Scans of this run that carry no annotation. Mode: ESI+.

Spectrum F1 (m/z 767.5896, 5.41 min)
over 70% | 468.3061, 184.0708
10 to 30% | 469.3093, 104.1016
up to 10% | 450.2948, 185.0737, 470.3148, 258.1089, 285.2368, 451.3003, 282.2772, 105.1053, 437.1966, 490.2937, 431.2222

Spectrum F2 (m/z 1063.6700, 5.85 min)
over 70% | 184.0702
30 to 70% | 496.3365, 568.3361
10 to 30% | 544.3379, 520.3373, 518.3191, 104.1017, 569.3388, 566.3197, 497.3375
up to 10% | 507.2453, 1063.6737, 545.3433, 459.2496, 185.0733, 521.3412, 570.3445, 519.3210, 567.3190, 546.3464, 494.3184, 568.2225, 550.3307, 542.3173, 590.3158, 1061.6619, 508.3314, 508.2558

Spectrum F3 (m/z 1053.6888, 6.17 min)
over 70% | 544.3370
30 to 70% | 104.1019, 532.3359
10 to 30% | 522.3533, 485.2613, 530.3551, 545.3414, 184.0710, 533.3356, 473.2600, 508.3758, 510.3521, 531.3708
up to 10% | 471.2822, 523.3550, 1053.6886, 486.2595, 546.3418, 485.2042, 548.3642, 473.1985, 534.3544, 531.3177, 1051.7122, 474.2686, 105.1033, 542.3090, 511.3553

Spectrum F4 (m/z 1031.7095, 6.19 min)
over 70% | 522.3546, 184.0706
30 to 70% | 510.3543, 508.3739, 104.1015, 523.3555
10 to 30% | 511.3593, 509.3820, 1031.7074
up to 10% | 544.3375, 532.3369, 524.3450, 185.0685, 518.3201, 504.3379, 510.2603, 1029.7313, 512.3589, 485.2646, 570.3579, 258.1116, 492.3578, 548.3756, 496.3355, 511.2676, 549.3770, 545.3383, 480.2742

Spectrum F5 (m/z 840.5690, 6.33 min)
over 70% | 546.3523, 487.2813, 184.0694
30 to 70% | 146.9789, 544.3349
10 to 30% | 547.3518, 341.3021, 485.2551, 488.2778, 104.1018
up to 10% | 545.3452, 548.3613, 459.2464, 486.2674, 518.3167, 185.0717, 342.3081, 460.2446, 546.1877, 164.9899, 186.0791, 339.2715, 519.2999, 488.2061, 104.0723, 459.2076, 785.4600, 342.2359

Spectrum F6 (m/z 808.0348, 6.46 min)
over 70% | 546.3508
30 to 70% | 487.2759, 184.0701, 104.1013
10 to 30% | 547.3572
up to 10% | 524.3729, 488.2821, 548.3549, 544.3369, 485.2661, 105.1070, 185.0686, 545.3423, 525.3716, 544.2817, 291.2222, 133.0825, 550.3733, 793.5368, 572.3699, 806.4970, 525.3303, 146.9816, 487.1590, 177.1103, 805.0180, 489.2854, 549.3623

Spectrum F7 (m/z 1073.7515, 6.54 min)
over 70% | 550.3867, 524.3688
30 to 70% | 184.0709, 104.1019, 551.3915
10 to 30% | 525.3726, 522.3488, 552.3999, 1073.7524, 546.3497
up to 10% | 553.4023, 547.3547, 523.3569, 506.3632, 572.3650, 526.3672, 185.0725, 487.2802, 573.3727, 1071.7396, 532.3538, 488.2863, 513.2924, 544.3386, 574.3801, 551.3082, 524.2083, 653.4894

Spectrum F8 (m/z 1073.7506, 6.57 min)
over 70% | 524.3708, 550.3824
30 to 70% | 184.0702, 552.3989, 104.1008
10 to 30% | 522.3467, 525.3723, 551.3812, 546.3559, 553.4108
up to 10% | 1073.7555, 546.3225, 523.3486, 574.3820, 572.3618, 544.3326, 547.3552, 532.3790, 185.0750, 487.2761, 547.3154, 525.3032, 518.3143, 575.3819, 105.1078, 526.3708, 538.3758, 1071.7437

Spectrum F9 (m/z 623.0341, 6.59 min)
over 70% | 623.0333, 540.0082
30 to 70% | 184.0700, 477.9886, 558.0132
10 to 30% | 393.9676, 475.9938, 455.9834, 331.9525, 415.9727, 413.9786, 351.9599, 291.9361
up to 10% | 541.0117, 539.8980, 457.9818, 456.9897, 289.9376, 165.0846, 287.9399, 353.9539, 184.0328, 373.9674, 391.9656, 478.9853, 559.0230, 290.9291, 477.9281

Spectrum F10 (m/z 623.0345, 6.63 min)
over 70% | 623.0337, 540.0049
30 to 70% | 558.0165, 184.0688, 477.9964
10 to 30% | 393.9697, 475.9973, 455.9897, 415.9756, 413.9703, 351.9438, 541.0020, 331.9460
up to 10% | 478.9750, 289.9370, 290.9239, 204.9726, 457.9807, 329.9545, 349.9573, 287.9529, 411.9826, 125.9898, 352.9363, 269.9305, 353.9541, 396.9587, 371.9654

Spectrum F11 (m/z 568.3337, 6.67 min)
over 70% | 184.0699
10 to 30% | 104.1040, 507.2398
up to 10% | 146.9770, 185.0683, 124.9925, 508.2440, 513.2891, 550.3051, 566.3867, 507.1923, 568.3395, 565.3847, 491.2614, 339.2931, 176.9930, 105.1053, 566.2900, 109.0949, 140.0696, 385.2701, 464.2122, 367.3171, 361.2686, 420.1873, 493.1350, 104.0673, 367.2901

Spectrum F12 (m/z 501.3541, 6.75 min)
over 70% | 501.3573
30 to 70% | 184.0700
up to 10% | 434.2384, 124.9874, 186.0789, 339.2786, 434.2045, 461.2531, 287.2346, 368.1990, 359.1213, 238.9683, 98.9838, 436.2036, 103.0042, 135.0373

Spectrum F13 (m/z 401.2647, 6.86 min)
over 70% | 401.2612
10 to 30% | 184.0696, 399.2967, 121.0905, 131.0788, 105.0655, 169.0933, 143.0753, 201.1574
up to 10% | 171.0969, 215.1094, 399.2559, 173.1235, 133.1013, 107.0809, 147.1178, 134.1028, 151.1079, 359.2039, 127.0731, 109.0957, 155.0829, 361.2281, 287.2242, 145.0902, 189.1626, 97.0857, 199.1507

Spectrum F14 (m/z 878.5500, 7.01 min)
over 70% | 184.0712
30 to 70% | 695.4856, 819.4799
10 to 30% | 878.5558, 696.4924, 820.4758
up to 10% | 697.4877, 693.4706, 821.4849, 876.5700, 876.5250, 817.4653, 695.3691, 185.0695, 694.4658, 818.4533, 692.4210, 692.4559, 697.3986, 822.4964, 691.4467, 698.5015, 695.2273, 874.5258, 104.1026, 518.3132, 487.2842, 107.0712

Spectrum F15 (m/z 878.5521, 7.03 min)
over 70% | 184.0705, 695.4845
30 to 70% | 819.4753, 696.4875
10 to 30% | 878.5460, 820.4816, 697.4916
up to 10% | 693.4621, 185.0750, 817.4619, 821.4793, 876.5415, 694.4833, 818.4683, 698.5035, 822.4467, 146.9765, 184.0111, 691.4495, 859.5895, 697.3376, 104.1030, 875.5829, 546.3541, 815.4471, 816.4430, 563.2183, 186.0759

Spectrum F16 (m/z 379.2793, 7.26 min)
over 70% | 379.2770
up to 10% | 132.0746, 339.2115, 155.0742, 339.1794, 333.1354, 342.2754, 95.0740, 214.0161, 332.1957, 359.1996, 302.2650, 253.2688, 146.0891

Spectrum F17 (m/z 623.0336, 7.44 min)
over 70% | 623.0310, 540.0087
30 to 70% | 477.9885, 558.0121
10 to 30% | 393.9716, 475.9915, 413.9755, 455.9849, 415.9712, 541.0159, 331.9466, 353.9629
up to 10% | 539.8849, 289.9354, 351.2313, 311.9485, 351.9605, 416.9581, 373.9486, 478.9747, 274.9301, 269.9316, 184.0658, 557.9418, 333.9434, 292.9180, 349.9581, 476.9914

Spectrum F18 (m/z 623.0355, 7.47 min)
over 70% | 623.0298, 540.0038
30 to 70% | 477.9856, 558.0203
10 to 30% | 393.9673, 475.9977, 455.9799, 413.9822, 541.0079, 415.9729, 184.0757, 331.9537
up to 10% | 457.9899, 289.9404, 352.9396, 391.9767, 269.9347, 557.9624, 413.9409, 287.9354, 291.9409, 485.3597, 351.9583, 373.9562, 394.9702, 478.9799, 333.9458, 353.9535

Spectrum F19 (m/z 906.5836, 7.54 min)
over 70% | 723.5161, 847.5065
30 to 70% | 906.5850, 724.5192, 848.5157
10 to 30% | 184.0710, 725.5225, 849.5130, 721.4991, 845.4966
up to 10% | 846.4955, 722.4982, 904.5595, 723.3809, 850.5238, 146.9786, 844.4783, 720.4954, 719.4726, 726.5300, 845.3884, 851.4961, 843.4843, 846.4285, 850.4608, 848.3667, 851.4507, 341.3069

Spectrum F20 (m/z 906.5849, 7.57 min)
over 70% | 723.5150, 847.5107
30 to 70% | 906.5826, 724.5208, 848.5122
10 to 30% | 725.5259, 849.5164, 721.5050, 845.4916, 184.0705
up to 10% | 846.4922, 485.3584, 904.5690, 722.5020, 726.5380, 850.5228, 486.3624, 844.4898, 720.4932, 146.9807, 719.4836, 723.3220, 851.5049, 563.2333, 327.2273, 727.5144, 723.2596, 843.4721

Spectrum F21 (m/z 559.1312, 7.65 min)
over 70% | 559.1316
up to 10% | 223.0626, 301.0530, 225.0459, 227.0416, 357.0677, 299.0567, 300.0621, 358.0705, 226.0443, 224.0599, 302.0630, 285.0089, 149.0211, 356.0680, 355.0756, 204.0719, 203.0672, 167.0493, 359.0669, 284.9601, 304.0196, 287.0106, 286.0067, 150.0296, 284.0492, 283.0293, 184.0628

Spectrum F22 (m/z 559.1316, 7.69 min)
over 70% | 559.1310
up to 10% | 149.0193, 203.0697, 225.0498, 223.0590, 287.0150, 357.0653, 160.0764, 358.0749, 301.0646, 227.0413, 159.0760, 204.0664, 226.0417, 356.0780, 245.1639, 300.0664, 184.0706, 355.0406, 378.2844, 359.2488, 268.9780, 299.0645, 360.0227, 302.0573, 341.3138, 374.1031, 304.9938

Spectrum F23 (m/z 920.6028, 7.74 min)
over 70% | 184.0697
30 to 70% | 737.5241, 738.5428, 861.5374, 861.5018, 920.5918
10 to 30% | 560.2671, 862.5239, 739.5277, 863.5428, 860.5253
up to 10% | 737.3682, 862.4360, 735.5043, 740.5379, 185.0683, 736.4720, 859.4623, 801.4749, 865.5370, 865.4799, 631.4153, 353.2458, 738.4216, 146.9615, 802.5203, 327.2324, 831.6212

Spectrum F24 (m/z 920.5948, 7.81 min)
over 70% | 184.0699
30 to 70% | 737.5380, 861.5275, 738.5259
10 to 30% | 862.5173, 739.5478, 863.5394
up to 10% | 185.0632, 740.5480, 918.5367, 862.4102, 801.4744, 104.0972, 861.3965, 733.4720, 679.4879, 735.4920, 441.2335, 186.0597, 315.2362, 738.4158, 803.5099, 724.4669, 95.0708, 217.0253, 860.5579, 680.5157, 467.1727

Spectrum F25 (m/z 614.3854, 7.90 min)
over 70% | 264.2672
30 to 70% | 186.0730
10 to 30% | 204.0798, 282.2766, 144.0582, 520.5042, 252.2644, 138.0520, 265.2735, 126.0519, 168.0632
up to 10% | 205.0912, 266.2693, 521.5168, 187.0773, 265.2258, 204.0371, 139.0606, 491.4954, 571.3474, 502.4563, 505.5074, 236.2320, 257.2753, 299.0759, 345.9776, 504.5136, 612.5336

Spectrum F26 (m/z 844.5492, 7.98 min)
over 70% | 184.0701
30 to 70% | 661.4825, 785.4747
10 to 30% | 844.5476, 662.4831, 786.4737, 185.0734, 146.9779
up to 10% | 663.4914, 787.4829, 659.5254, 842.5386, 659.4691, 841.5918, 842.5883, 840.5699, 657.5056, 664.4772, 784.4634, 662.3830, 661.3037, 657.4592, 783.5098, 186.0787, 788.4762, 783.4291, 659.4141, 783.4807

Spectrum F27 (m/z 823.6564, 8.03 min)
over 70% | 423.3200, 184.0701
30 to 70% | 441.3313
10 to 30% | 424.3237
up to 10% | 442.3363, 637.4767, 761.4683, 638.4828, 425.3276, 185.0727, 464.3485, 804.5547, 762.4731, 636.4695, 763.4816, 639.4902, 146.9776, 641.4733, 820.5414, 765.4699, 805.5556, 760.4634, 821.5408, 443.3399, 465.3488, 640.4968, 186.0730

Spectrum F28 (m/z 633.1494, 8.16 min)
over 70% | 633.1494
up to 10% | 357.0632, 223.0622, 355.0693, 299.0610, 225.0425, 301.0567, 287.0041, 285.0080, 300.0540, 356.0584, 361.0183, 226.0473, 358.0627, 305.0187, 360.0255, 224.0592, 227.0406, 286.0049, 167.0513, 302.0583, 303.0191, 288.0051, 373.0880, 374.0721, 359.0327, 184.0742, 329.2336

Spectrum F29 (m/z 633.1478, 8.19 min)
over 70% | 633.1498
up to 10% | 329.2413, 225.0435, 299.0558, 357.0618, 223.0624, 285.0055, 301.0611, 286.9930, 286.0111, 226.9512, 356.0672, 226.0411, 302.0599, 358.0637, 227.0468, 355.0667, 149.0204, 264.2649, 631.4575, 184.0697, 224.0603, 362.0255, 227.0251, 359.0119, 207.0251, 361.0206, 300.0759

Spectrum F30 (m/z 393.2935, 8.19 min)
over 70% | 393.2955
10 to 30% | 149.0200, 184.0716
up to 10% | 150.0168, 148.9971, 281.1531, 121.0591, 332.1007

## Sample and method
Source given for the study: animalia
Acquired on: maXis
Preparation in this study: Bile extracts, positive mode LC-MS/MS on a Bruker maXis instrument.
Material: bile
Method: positive mode LC-MS/MS, maXis
Data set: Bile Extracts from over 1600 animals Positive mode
